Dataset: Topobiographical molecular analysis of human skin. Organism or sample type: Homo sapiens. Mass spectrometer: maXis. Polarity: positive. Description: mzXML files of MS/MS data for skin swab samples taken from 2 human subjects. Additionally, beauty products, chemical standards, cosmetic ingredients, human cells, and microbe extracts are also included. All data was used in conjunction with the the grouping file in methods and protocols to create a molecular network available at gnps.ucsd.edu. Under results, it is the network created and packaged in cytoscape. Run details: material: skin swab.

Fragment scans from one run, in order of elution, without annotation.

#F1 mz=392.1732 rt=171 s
ProductMz,norm. int.
119.0369,862
149.0199,1077
160.0578,1908
167.0674,769
177.0936,862
182.0694,1138
183.2221,707
186.0722,707
188.0575,707
190.0605,707
199.0874,738
205.1217,738
212.0762,738
227.9690,769
233.1128,707
237.0849,707
250.1920,738
251.0467,984
253.0872,738
260.1477,9999
261.1541,923
262.1608,738
273.1180,738
279.1922,707
281.0998,738
308.1084,892
309.0688,707
309.1097,1016
311.0927,1108
323.1042,707
325.0992,1016
329.2911,738
337.1609,800
339.1920,769
347.1509,1108
376.1329,923

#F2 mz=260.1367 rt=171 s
ProductMz,norm. int.
94.0383,2500
98.0105,1224
101.0651,1383
103.0111,1064
106.0377,1277
119.0333,3085
120.0303,1117
127.1084,1064
134.0571,1117
137.0319,1224
141.0901,1490
145.0488,2927
160.0603,9999
161.0528,1862
162.0518,1171
167.1018,1277
171.1004,2075
172.0602,2553
173.0618,2713
186.0424,1064
186.0745,2553
187.0773,1383
188.0525,3831
189.0630,1915
189.1096,3245
190.0677,2022
199.0734,1224
199.1307,1171
203.0766,1224
206.1052,1277
212.0947,1809
231.0411,1117
235.1297,1224
242.1350,1171
247.0883,1277
258.0453,1117

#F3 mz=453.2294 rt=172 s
ProductMz,norm. int.
99.0236,311
101.0034,602
103.0193,1831
119.0133,371
145.0662,2096
146.0672,431
147.0452,9999
148.0474,1178
165.0543,396
189.0916,1725
190.0916,336
191.0711,2106
192.0709,371
233.1195,311
235.0972,742
236.0941,401

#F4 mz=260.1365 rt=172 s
ProductMz,norm. int.
99.0447,4000
105.0674,3455
106.0356,3455
111.0814,3636
115.0387,3636
119.0313,6183
119.0847,3455
127.1109,3636
128.0608,4000
138.9774,4910
139.0829,3455
143.1046,6183
145.1022,4547
149.0928,4000
160.0603,9999
162.0519,4000
167.1095,3455
171.0945,3455
173.0626,3636
184.0681,4726
188.0491,5094
197.0672,3636
198.0761,4000
199.1324,6546
209.1536,6910
213.0589,4547
215.0951,3455
222.0553,3818
225.1466,3455
227.1606,9093
243.0889,4183
245.1374,5094
258.2051,3636

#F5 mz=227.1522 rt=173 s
ProductMz,norm. int.
95.0839,786
99.0783,1132
105.0708,786
106.0357,755
107.0857,1352
109.0655,1195
109.0989,5502
119.0845,1698
121.0651,1163
121.1001,2326
123.0781,1761
123.1142,1037
127.1103,5000
133.0998,2138
137.0943,2138
140.0460,1792
145.0999,818
147.0751,818
149.1308,3552
151.1096,9999
157.1219,786
163.1497,944
167.1444,1100
169.0453,1226
169.1206,2422
173.1286,1604
174.1340,1257
185.1131,1132
191.1394,3300
192.1458,1321
207.0665,1321
209.1511,7328
210.1558,1855
216.1199,1006
217.0914,912
225.1054,786

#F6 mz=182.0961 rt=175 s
ProductMz,norm. int.
107.0687,1420
163.1316,9999
164.1342,880

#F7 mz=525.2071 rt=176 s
ProductMz,norm. int.
103.0539,399
122.0357,1108
127.0862,384
131.0474,738
133.0644,857
135.0786,812
137.0574,6513
147.0766,591
149.0542,665
151.0751,605
163.0736,1433
172.0938,384
175.0735,428
181.0453,605
181.0838,547
187.0735,443
219.1002,709
220.1043,413
221.0730,561
221.1149,502
267.1535,768
295.1298,3191
296.1313,650
327.1169,576
327.1566,9999
328.1615,1905
329.1618,753
345.1682,1595
346.1755,547
365.1345,3501
366.1345,886
369.1656,1344
387.1755,473
411.1715,724
446.1528,384
446.7129,443

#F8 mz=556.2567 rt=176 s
ProductMz,norm. int.
103.0193,1338
181.0469,6057
182.0484,1866
199.0596,2183
343.0988,2219
537.2674,9999
538.2708,2606
539.2670,2113
553.3225,2183
554.3002,1479

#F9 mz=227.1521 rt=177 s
ProductMz,norm. int.
93.0649,1207
99.0804,709
105.0663,804
109.0612,1073
109.0998,3945
121.1014,1245
123.0790,3276
125.0950,2221
127.0746,1034
127.1097,2873
131.0841,1399
132.0876,536
133.1000,1954
134.1056,920
135.0766,1130
135.1154,575
139.1085,804
147.1145,728
148.1162,536
149.0954,1858
149.1289,1992
151.1099,4023
152.1146,1723
153.0904,1016
155.1050,671
167.1425,1781
169.1205,1034
171.0999,709
173.1292,1666
174.1393,536
183.0662,804
185.1122,977
191.1420,2798
192.1424,632
209.1510,9999
210.1555,1474

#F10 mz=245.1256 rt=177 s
ProductMz,norm. int.
91.0510,431
97.0984,1237
99.0394,506
107.0850,2248
111.0841,487
116.0581,450
123.0441,487
125.0577,412
125.0942,9999
126.0985,974
135.0770,487
136.0841,431
141.0916,881
143.1028,712
151.0731,524
153.0878,1723
165.1723,450
167.0197,487
171.0993,6688
172.1010,1292
173.0784,487
183.1020,543
186.0399,431
189.1091,6311
189.1988,412
190.1146,806
191.1069,581
192.1638,487
199.0427,468
201.0782,674
205.0792,468
214.0863,918
218.0503,562
219.0886,749
227.1265,5208
228.1317,881

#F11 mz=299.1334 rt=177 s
ProductMz,norm. int.
91.0516,933
92.0565,499
105.0666,521
107.0837,2517
110.9746,434
111.0418,1171
112.0896,499
119.0832,868
129.0527,3059
130.0567,521
133.0284,434
135.0785,9999
135.1094,456
136.0829,825
137.0948,521
139.0619,456
147.0640,2060
155.1420,477
159.0793,456
160.9908,477
164.0805,434
165.0737,3144
165.9705,521
177.0875,889
180.0791,434
185.0487,499
187.9593,477
197.0562,846
209.0472,456
217.1236,499
243.2068,564
247.1368,542
257.2458,1106
265.0710,434
277.0935,456
281.1292,477

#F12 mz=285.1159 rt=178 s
ProductMz,norm. int.
95.0863,3608
98.9814,3936
105.0675,4098
111.0102,4754
115.0525,3936
117.0885,4264
133.0988,8038
149.0905,3444
149.1284,4426
155.0281,3770
157.0671,3770
158.9954,4920
163.1040,3770
182.0695,4098
183.1045,3444
185.1082,3608
191.0767,4920
197.1483,3936
205.1131,6722
210.0141,3770
214.0777,3444
214.1196,3936
215.0136,3444
215.0807,3936
215.1944,4264
221.0958,3770
221.1151,4920
223.2094,3444
233.1464,3608
240.1901,3608
253.0431,4426
253.1443,4592
261.0371,3444
261.1006,9999
267.1877,3770
283.1416,6722

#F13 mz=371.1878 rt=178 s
ProductMz,norm. int.
105.0692,384
107.0481,448
107.0831,1088
109.0271,475
109.0639,311
117.0670,366
119.0852,475
121.1020,1426
122.0693,1170
133.0992,9999
134.1039,448
137.0947,3930
147.1122,530
149.1304,1581
150.1348,338
163.1479,558
173.1307,795
191.1413,9403
192.1446,1289
193.0717,393
209.1517,2514
210.1519,402
286.1384,302
348.1596,420
348.6532,384
369.2203,905

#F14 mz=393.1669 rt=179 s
ProductMz,norm. int.
111.0396,2472
137.0600,2590
141.0525,2941
149.0270,4588
150.0218,2354
154.0617,2590
163.1295,2236
167.0249,2354
169.0466,3059
175.0720,2590
176.0810,2590
177.0890,4824
182.0508,2236
193.0330,2236
195.1226,2236
209.0789,2236
210.0863,2236
218.0601,2707
221.1173,3059
229.0121,3059
231.1019,2236
236.1035,2236
245.1113,2707
246.0678,3294
247.0856,2354
264.1342,9999
301.1307,2354
311.0752,3648
329.0535,2472
349.1472,2707
359.1968,2354
374.7157,2707
375.2201,2354
377.3142,4588
391.1074,3177
391.1839,4117

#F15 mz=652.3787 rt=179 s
ProductMz,norm. int.
107.0474,730
133.0823,1496
153.0554,730
161.0236,985
168.0904,985
177.1114,1350
191.0576,876
211.0990,767
221.1375,876
224.0300,730
236.1432,803
237.0790,767
241.1124,767
259.1551,839
283.1430,1241
283.9498,912
299.1364,839
306.1297,730
307.1568,1277
309.1601,1496
310.1782,730
331.1775,876
337.1020,9999
338.1084,2007
339.1082,1022
339.1671,803
361.1476,912
374.0656,767
403.2372,803
405.0078,876
469.6621,839
570.2228,912
597.5517,912
629.3699,876
635.3832,4306
636.3834,1313

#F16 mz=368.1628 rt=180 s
ProductMz,norm. int.
120.0534,395
121.0644,356
136.0509,553
148.0477,2549
149.0551,356
162.0648,326
191.1356,316
218.1273,2678
219.1332,583
236.1371,9999
237.1399,1798
365.1366,721
366.1357,3181
366.1927,375

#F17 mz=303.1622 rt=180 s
ProductMz,norm. int.
111.0082,2375
121.0673,3374
131.0204,2375
137.0623,2375
137.0926,2624
153.0934,2876
156.0944,2876
159.0668,3626
168.1084,2500
168.9911,2624
173.1046,2624
175.0799,2999
177.0505,2375
184.0926,2750
189.0922,3374
209.1141,5000
217.0563,2624
223.0698,3251
224.0865,2750
225.1443,2624
229.1054,2624
229.9849,3125
237.1158,2876
242.0858,3251
248.0991,2624
249.1844,2624
255.0618,2750
256.1298,2375
267.1562,9999
269.1588,2500
273.0707,2500
283.1745,3500
285.0598,2750
285.1370,3251
285.2848,2624
301.1100,3749

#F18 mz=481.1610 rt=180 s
ProductMz,norm. int.
107.0489,413
122.0347,498
131.0500,474
133.0674,583
137.0581,9999
138.0628,1069
194.0673,778
205.0659,595
209.0933,462
210.0639,462
221.0535,413
222.0633,462
250.0584,571
252.0735,437
253.0830,413
255.0890,413
256.1075,583
257.0916,462
263.1003,425
265.0840,729
285.1101,2649
286.1158,449
287.1155,656
297.1092,2551
298.1140,790
309.1088,608
315.1201,449
316.1302,462
327.1288,851
389.1328,413
401.1316,583
421.1640,2102
422.1618,413
433.1623,1689
445.1582,693
451.1696,911

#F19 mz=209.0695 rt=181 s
ProductMz,norm. int.
91.0552,606
102.0489,530
103.0527,1161
105.0325,1338
117.0691,732
118.0440,657
119.0435,884
121.0628,1793
121.1001,682
131.0464,757
133.0296,530
134.0308,1086
135.0390,555
137.0203,1237
137.0925,657
145.0245,2450
146.0287,909
149.0573,3435
150.0583,581
152.0105,631
152.1208,581
153.0537,959
161.1043,555
162.0282,1338
163.0353,934
166.0644,581
167.0711,1161
168.0284,555
177.0525,9999
178.0568,2524
181.0846,1742
182.0921,555
191.0689,4948
191.1399,606
193.0440,808
194.0567,1843

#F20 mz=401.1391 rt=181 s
ProductMz,norm. int.
129.0661,1382
156.0565,1637
163.0372,1418
167.0672,5053
184.0466,2073
187.0756,2400
189.0699,1745
191.0871,1600
205.0666,2690
205.0863,1345
208.0524,1709
209.0829,1490
216.0777,1455
217.0833,8764
219.0782,2763
219.0977,2690
221.0579,1564
233.0583,1600
235.0705,2400
247.0947,4255
248.0822,2073
263.0711,2218
269.0789,1527
272.1472,4655
307.0945,2654
311.1241,1455
319.0941,2073
320.0953,1418
323.1267,3091
330.1109,3127
331.1144,5888
339.1202,1527
351.1211,6108
371.1454,2944
383.1472,9999
384.1560,2837

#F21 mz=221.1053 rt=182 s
ProductMz,norm. int.
91.0533,598
105.0695,474
106.0357,598
109.0998,499
115.0507,2494
116.0595,1047
118.0737,474
119.0474,1396
120.0478,549
121.1001,598
122.0581,524
133.0616,1521
134.0688,1022
137.0902,648
143.0429,648
143.0881,598
144.0576,499
146.0667,524
155.0281,549
159.0141,549
159.0617,524
160.9908,524
161.0531,623
162.0625,1421
167.0711,573
170.9974,549
171.0788,1172
175.0705,524
176.0757,997
177.0894,9999
178.0919,1446
179.0889,623
189.0949,499
203.1037,723
209.0903,499
219.0526,549

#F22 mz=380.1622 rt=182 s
ProductMz,norm. int.
97.0995,844
107.0474,1055
115.0494,1097
123.0441,844
125.0936,801
127.0721,928
129.0683,928
138.9822,886
150.0639,1941
152.0399,801
158.9915,1603
163.1142,928
163.1345,970
171.0981,4558
172.1000,1772
183.0985,844
186.1185,886
189.0703,801
189.1105,5107
190.1082,1055
195.1247,1012
209.0443,844
209.1535,1518
217.0767,886
219.0614,1097
221.1084,801
224.0984,801
248.1365,9999
249.1385,3164
263.1357,801
334.1654,928
343.1473,1139
345.1665,844
351.6927,1097
362.1649,844
365.2205,970

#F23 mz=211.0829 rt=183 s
ProductMz,norm. int.
95.0466,3465
107.0865,2666
113.0240,2533
119.0869,2666
121.0279,2932
123.1125,2666
133.1047,2932
135.0794,2800
136.9925,2932
137.0925,5999
146.0306,2533
149.0565,9999
149.1318,2533
150.0629,2932
151.1111,2267
165.0548,2533
167.0672,9596
168.0697,5600
171.0313,2533
177.0573,7065
178.0545,2932
179.0508,2800
181.0823,4133
191.0742,2399
191.1012,2267
191.1411,4798
192.0426,2666
193.1200,3465
193.1600,3066
195.0974,2267
196.0083,3732
209.0791,2800
209.1140,3199

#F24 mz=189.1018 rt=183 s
ProductMz,norm. int.
79.8713,530
91.0580,454
97.1003,1855
98.1042,360
101.0932,454
107.0833,1761
108.0882,435
109.0977,435
111.0769,360
113.9665,398
119.0838,417
123.0772,398
125.0945,9999
126.0971,1666
130.0460,360
133.1002,682
135.0770,1439
136.0841,360
137.0856,398
143.1057,417
144.1109,454
151.0731,474
153.0883,1155
164.9807,417
169.0066,379
171.1008,6479
172.1012,738
173.1124,454

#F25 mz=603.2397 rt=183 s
ProductMz,norm. int.
153.0205,448
209.0460,3059
210.0479,378
227.0568,2629
245.0671,2944
246.0697,435
263.0788,1677
337.1019,347
415.1608,9999
416.1634,2149
417.1693,574
419.1548,485
433.1674,605

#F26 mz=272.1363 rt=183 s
ProductMz,norm. int.
101.0572,830
105.0675,988
118.0435,830
119.0396,988
120.0434,1541
127.0077,949
134.0945,870
141.0667,909
145.0484,909
146.0571,870
151.0682,870
157.0646,949
162.0343,870
163.0837,870
165.0701,870
170.1510,830
172.0601,9682
173.0682,9999
174.0710,909
175.1086,830
176.1205,1028
181.1212,949
193.1324,870
204.0527,1028
211.0740,1423
211.1319,1028
233.0857,909
242.1105,1028
245.0688,1541
249.0677,909
251.0830,1344
255.1253,870
263.0699,1147
264.0771,949
269.7593,830
270.0456,1423

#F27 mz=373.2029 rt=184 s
ProductMz,norm. int.
95.0819,417
96.0893,498
105.0663,854
107.0850,580
109.0997,1556
111.0780,336
119.0840,1688
121.1002,722
133.0981,478
135.1161,3530
137.0948,793
145.0488,488
149.0565,376
149.1280,305
151.1452,376
175.1445,1821
176.1484,315
179.0705,326
185.1122,509
193.1569,4741
194.1597,905
211.1673,9999
212.1699,1048
213.1728,437

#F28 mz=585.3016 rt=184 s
ProductMz,norm. int.
99.0242,597
101.0416,962
103.0193,3342
104.0206,355
117.0885,429
119.0131,747
133.0861,429
145.0663,2129
146.0636,514
147.0456,9999
148.0468,700
149.0417,448
189.0932,1326
190.0948,402
191.0718,5790
192.0717,1372
193.0729,654
233.1211,495
235.0973,4211
236.1001,635
237.0995,392
249.1108,373
277.1431,616
279.1219,1634
280.1223,551
321.1688,457
323.1497,383
367.1726,429
395.2008,336
412.2094,420

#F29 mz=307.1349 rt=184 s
ProductMz,norm. int.
109.1018,3479
111.0040,2755
118.0737,3044
123.0419,2755
124.0784,3187
129.0571,2755
135.0748,3333
143.0667,3622
143.1047,2755
147.0318,3479
151.1098,3333
169.0842,3044
181.0462,4057
183.0904,3187
200.0988,2755
204.0981,2898
207.0885,3479
217.0826,2898
226.0939,4203
231.1441,2898
232.0397,3768
235.0567,2755
237.1279,3333
244.1690,3333
245.0645,2755
247.0859,3187
268.0964,3044
271.1324,2898
289.1415,2173
289.1798,2898
305.1346,9999

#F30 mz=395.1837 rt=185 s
ProductMz,norm. int.
105.0329,6342
106.0353,4391
119.0500,5123
131.0841,5369
133.0779,5123
139.9519,5611
147.0438,4880
167.0762,4880
177.0846,9999
183.0645,5123
185.1149,4149
186.0128,4880
195.1185,4634
209.1248,5123
211.1653,4634
217.0504,5123
222.0643,5123
228.0442,6100
233.0763,4634
258.1031,4880
261.0661,4880
265.0970,6100
269.0739,5854
300.1034,6100
304.0634,5369
304.1500,5611
305.1564,5611
310.0940,4880
345.0319,4880
359.2683,4634
376.2335,6100
377.1750,5369
377.2677,4880
392.1805,5369
393.1937,7805

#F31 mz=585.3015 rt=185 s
ProductMz,norm. int.
99.0257,751
101.0045,712
101.0395,533
103.0196,1996
117.0369,494
117.0907,850
119.0146,613
135.0817,494
145.0648,1028
146.0306,474
147.0455,9999
148.0459,1028
149.0459,830
161.1117,830
163.0761,494
167.1020,474
184.0727,533
189.0929,1324
191.0701,4050
192.0690,613
209.0817,850
211.0931,830
233.1185,830
235.0974,3813
236.1033,613
249.1085,810
263.1454,474
269.1353,712
277.1451,909
279.1215,2273
286.1416,573
321.1702,771
323.1530,533
328.0983,514
345.1393,929
365.1559,553

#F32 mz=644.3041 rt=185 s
ProductMz,norm. int.
101.0412,1225
103.0375,1127
119.0826,1127
121.0673,1127
137.0626,1078
148.0703,1078
158.1028,1323
158.9890,1127
163.0724,1078
167.0657,1029
175.1167,1127
181.0409,2597
226.0611,1127
288.0078,1225
303.0242,1127
304.0599,1078
305.1357,1863
306.1331,1078
315.1165,2157
343.1142,1470
365.1297,1569
367.0428,1078
388.8907,1176
401.0642,1078
507.1474,1225
507.2773,1666
520.0742,1078
582.2206,1078
583.2812,1127
588.3314,1618
601.3533,1078
624.9434,1569
625.3223,9999
626.3183,2549
627.3229,1618
640.3674,1961

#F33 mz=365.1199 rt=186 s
ProductMz,norm. int.
109.0603,4792
133.0760,4377
139.0737,4584
145.0185,4792
164.0805,5000
165.9910,4167
182.0723,5627
182.9909,4792
188.9828,4792
198.1014,5417
201.1097,4584
208.9753,5417
231.1623,4167
236.1401,5210
237.0514,4377
243.0953,9999
249.1775,4584
268.0932,4377
272.1155,4792
283.1028,4584
285.1840,5000
307.1637,6042
308.1645,5000
309.1006,4377
309.1671,4792
317.0719,4377
323.1189,5210
327.0440,6253
330.0387,6253
342.0986,4584
345.1612,4584
346.1402,4377
349.1934,7083
356.1699,5000
363.1333,8959
363.1754,5210

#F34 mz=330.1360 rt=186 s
ProductMz,norm. int.
103.0556,989
105.0310,1428
109.0997,1575
123.0441,879
126.9449,952
129.0690,1648
137.0590,1867
143.0453,842
149.0579,9999
151.0759,952
155.1057,1611
159.0968,1025
166.0883,915
177.0505,1501
195.0814,1208
195.1297,989
196.0834,879
207.1017,1245
211.0660,842
212.0619,879
219.0556,842
221.1468,989
223.0965,989
238.0903,879
251.1397,842
285.1019,1501
287.1244,3405
295.1634,915
304.1575,989
312.1898,1575
313.1446,1831
313.1758,3332
313.2094,1172
315.1175,2234
327.1807,915
328.2136,879

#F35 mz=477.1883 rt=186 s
ProductMz,norm. int.
107.0479,5786
129.0523,1485
133.0635,1708
137.0589,9999
149.0554,1396
175.0741,2505
179.0641,1396
187.1093,1219
189.0916,2084
191.0701,1197
195.0986,3037
213.0894,1263
219.0806,1485
219.1004,1442
231.0961,1374
259.0967,1241
261.1121,1950
281.1509,5122
285.1065,1929
287.1287,3813
299.1360,1442
299.1591,1374
305.1499,1463
313.1437,2306
321.1481,1241
331.1514,8490
332.1553,2483
335.1293,1241
343.1520,4834
355.1514,2107
356.1597,1263
357.1639,1929
367.1483,5253
385.1619,2107
423.1765,2573
441.1856,2107

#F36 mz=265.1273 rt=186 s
ProductMz,norm. int.
95.0475,2470
109.0604,2717
109.1065,2964
116.0554,3088
121.0717,2470
125.0970,2346
137.0949,4074
141.0856,2346
142.9954,2964
149.1003,2717
158.9941,3088
173.1125,2470
174.0633,2470
178.0838,2593
178.9976,2717
181.0410,2346
189.1225,2964
190.0531,2593
191.0356,2470
198.0987,3211
205.1220,2593
207.1362,4197
209.1143,9999
217.0822,2840
218.0681,2717
225.0400,2964
229.1383,4321
231.1315,6049
232.1337,2717
239.0761,2840
245.1158,2470
248.1305,2470
249.1160,2593
249.1485,5310
263.1215,4568
263.1616,2593

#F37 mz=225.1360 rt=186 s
ProductMz,norm. int.
105.0309,705
106.0705,675
109.1053,644
111.0375,675
115.9597,613
121.0641,675
121.1022,644
123.0779,1503
125.0938,798
127.0731,644
131.0865,675
133.0583,675
133.1008,705
135.0812,2147
137.0065,644
137.0577,736
137.0947,1902
138.0557,644
145.9202,644
149.0614,767
149.0927,798
161.1321,705
163.1076,951
165.1289,675
166.0653,736
166.0910,736
167.1028,644
177.0611,644
184.9622,675
189.1220,1288
191.1043,1288
191.1428,675
205.0839,644
207.1360,9999
208.0653,798
209.1533,981

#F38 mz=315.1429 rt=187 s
ProductMz,norm. int.
105.0324,3410
105.0688,652
106.0337,758
107.0477,5454
108.0485,484
120.0806,463
123.0838,442
133.0631,1979
134.0676,1074
137.0624,442
137.0949,442
145.1024,442
147.0777,1494
149.0576,9999
150.0583,1263
151.0369,1158
157.0771,590
161.0968,484
165.0702,442
173.0523,484
177.0884,884
183.0663,505
187.1080,947
192.0179,526
220.1044,484
225.0535,484
229.0091,463
258.0840,505
269.1201,568
279.1926,463
281.0393,463
281.1481,463
281.1727,842
283.0928,484
291.0390,463
313.1614,1769

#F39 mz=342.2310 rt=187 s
ProductMz,norm. int.
105.0320,2837
131.1035,640
133.0853,750
137.0565,320
163.0736,9999
164.0775,951
175.0720,329
177.1104,832
181.0487,631
185.1117,311
237.1687,531
283.1733,439
299.0533,375
325.2180,2524
326.2210,1006

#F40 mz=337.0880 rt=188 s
ProductMz,norm. int.
121.1023,3705
125.0570,2716
135.0448,2716
135.0818,2346
144.0720,2716
145.0617,2716
151.0683,2346
152.0816,2346
166.0807,2716
191.1015,2840
201.0450,2962
214.0272,2346
215.9914,2962
219.0262,2592
221.0198,2592
223.1293,5680
253.0496,2840
255.1222,3087
257.0948,3087
259.1999,3210
271.0998,2962
274.0836,2468
277.1466,2468
279.0099,3087
282.0935,2716
293.0606,2346
295.1855,1975
297.0631,3210
299.0505,2592
307.0523,2346
317.1606,3457
321.0922,2468
335.1351,2962
335.1802,9999
335.2385,2716
